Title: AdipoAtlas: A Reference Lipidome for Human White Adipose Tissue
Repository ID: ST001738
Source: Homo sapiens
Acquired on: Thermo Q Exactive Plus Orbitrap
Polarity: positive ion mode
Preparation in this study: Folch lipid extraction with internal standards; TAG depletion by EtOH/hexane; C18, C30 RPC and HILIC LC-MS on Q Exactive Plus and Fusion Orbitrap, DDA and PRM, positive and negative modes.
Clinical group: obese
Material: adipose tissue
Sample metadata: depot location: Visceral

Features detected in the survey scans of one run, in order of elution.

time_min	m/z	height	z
17.81	760.528	1.0e6	-
17.81	160.023	7.1e5	-
17.83	760.621	4.1e6	1
17.83	760.641	1.1e6	-
17.83	772.076	8.6e5	-
17.83	339.289	7.0e5	-
17.84	764.597	2.4e6	-
17.84	190.144	1.7e6	-
17.84	760.518	7.5e5	-
17.86	214.097	1.1e6	-
17.87	214.095	1.2e6	-
17.87	159.030	1.1e6	-
17.88	141.000	4.2e6	-
17.89	784.571	1.5e6	-
17.89	361.273	7.0e5	-
17.90	144.982	3.8e6	-
17.90	214.084	1.6e6	-
17.90	160.023	7.7e5	-
17.91	783.068	1.0e6	-
17.91	771.575	9.0e5	-
17.92	550.628	1.4e6	-
17.92	574.314	9.5e5	1
17.93	141.000	4.7e6	1
17.94	797.624	1.0e6	1
17.94	813.608	3.8e6	1
17.94	810.560	1.0e6	-
17.96	144.982	4.5e6	-
17.96	214.095	1.4e6	-
17.97	796.621	2.1e6	-
17.97	760.621	1.9e6	-
17.97	747.573	1.4e6	-
17.97	540.535	1.0e6	-
17.97	834.587	9.2e5	-
17.98	102.092	2.3e6	-
17.98	212.074	2.0e6	-
17.99	214.084	1.4e6	-
18.00	141.000	5.5e6	-
18.00	144.982	4.9e6	-
18.00	232.119	9.3e5	-
18.01	658.540	2.8e6	1
18.01	684.556	6.8e5	1
18.02	744.553	4.4e6	1
18.02	746.570	2.7e6	-
18.02	102.092	2.3e6	-
18.02	738.543	1.6e6	-
18.02	706.574	7.3e5	-
18.02	714.542	7.1e5	1
18.02	740.520	6.6e5	1
18.03	144.982	5.2e6	-
18.03	809.652	1.6e6	-
18.03	814.623	1.5e6	1
18.03	596.525	1.4e6	1
18.03	850.554	1.0e6	-
18.03	807.574	9.6e5	2
18.03	796.582	8.4e5	-
18.03	779.603	7.0e5	-
18.04	146.980	2.5e6	-
18.04	834.598	7.3e5	-
18.07	739.546	9.5e5	1
18.07	622.540	7.7e5	1
18.07	813.619	5.8e6	-
18.07	795.574	1.0e6	2
18.08	177.055	2.0e6	-
18.08	786.636	1.2e6	1
18.08	821.084	7.1e5	-
18.09	149.023	1.9e6	-
18.10	782.605	8.5e5	1
18.10	660.557	6.6e5	-
18.11	790.535	1.3e6	1
18.11	745.621	9.5e5	1
18.12	756.589	2.7e6	1
18.13	820.582	6.9e5	-
18.15	214.095	1.3e6	-
18.16	141.000	5.2e6	-
18.16	118.065	2.3e6	-
18.16	787.573	8.2e5	1
18.16	103.956	7.7e5	-
18.17	214.084	1.5e6	-
18.17	797.591	8.2e5	-
18.18	212.074	2.3e6	-
18.19	184.073	3.9e6	-
18.19	102.092	3.6e6	-
18.19	809.083	3.1e6	-
18.19	196.648	1.1e6	2
18.19	794.568	8.3e5	-
18.19	818.604	7.8e5	-
18.19	1201.378	6.6e5	2
18.19	159.011	2.0e6	-
18.20	748.585	5.4e6	1
18.20	141.000	4.7e6	-
18.21	103.956	7.0e5	-
18.22	214.084	1.5e6	-
18.23	118.065	2.2e6	-
18.24	146.980	2.6e6	-
18.24	214.095	1.3e6	-
18.24	798.094	7.5e5	1
18.25	144.982	4.8e6	-
18.25	171.149	8.9e5	-
18.26	824.555	2.3e6	1
18.26	772.584	7.5e5	-
